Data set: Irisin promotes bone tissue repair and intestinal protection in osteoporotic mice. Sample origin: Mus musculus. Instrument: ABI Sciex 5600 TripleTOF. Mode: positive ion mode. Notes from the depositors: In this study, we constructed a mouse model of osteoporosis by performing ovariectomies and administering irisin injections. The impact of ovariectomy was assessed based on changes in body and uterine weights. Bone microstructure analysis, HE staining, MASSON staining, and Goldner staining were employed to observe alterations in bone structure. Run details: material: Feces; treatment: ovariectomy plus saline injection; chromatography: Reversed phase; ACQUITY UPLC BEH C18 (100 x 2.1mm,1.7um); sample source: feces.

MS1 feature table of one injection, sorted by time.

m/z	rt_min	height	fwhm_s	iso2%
303.1376	1.37	1.2e6	11	-
310.1491	1.37	1.1e6	7	-
304.1872	1.37	1.1e6	5	-
276.1287	1.37	9.9e5	11	-
117.0548	1.38	6.5e6	6	-
81.0341	1.38	5.1e6	5	-
294.1192	1.38	4.9e6	7	-
309.1447	1.38	3.1e6	7	-
294.1689	1.38	2.5e6	13	-
156.1384	1.38	2.3e6	7	-
234.1340	1.38	2.1e6	19	-
409.1823	1.38	2.1e6	16	-
129.0662	1.38	2.0e6	7	-
229.0821	1.38	2.0e6	5	-
308.1343	1.38	1.9e6	8	-
324.1658	1.38	1.5e6	32	-
133.5966	1.38	1.3e6	9	-
315.0757	1.38	1.2e6	3	-
264.1015	1.38	1.1e6	5	-
163.5367	1.38	1.0e6	3	-
253.1069	1.39	6.6e6	5	-
113.0712	1.39	5.8e6	9	-
99.0445	1.39	5.5e6	9	-
291.1917	1.39	3.3e6	8	-
314.1711	1.39	2.6e6	13	-
288.2032	1.39	2.6e6	7	-
137.0591	1.39	2.2e6	6	-
395.2029	1.39	2.0e6	17	-
280.1655	1.39	1.3e6	9	-
363.1402	1.39	1.1e6	7	-
230.2228	1.40	3.5e6	5	-
250.0939	1.40	2.1e6	6	-
210.0763	1.40	1.8e6	10	-
227.0664	1.40	1.8e6	9	-
200.0377	1.40	1.4e6	7	-
156.1131	1.42	4.0e6	6	-
314.2073	1.42	3.7e6	6	-
273.1270	1.42	2.7e6	9	-
87.1030	1.42	1.4e6	12	-
151.0868	1.42	1.2e6	7	-
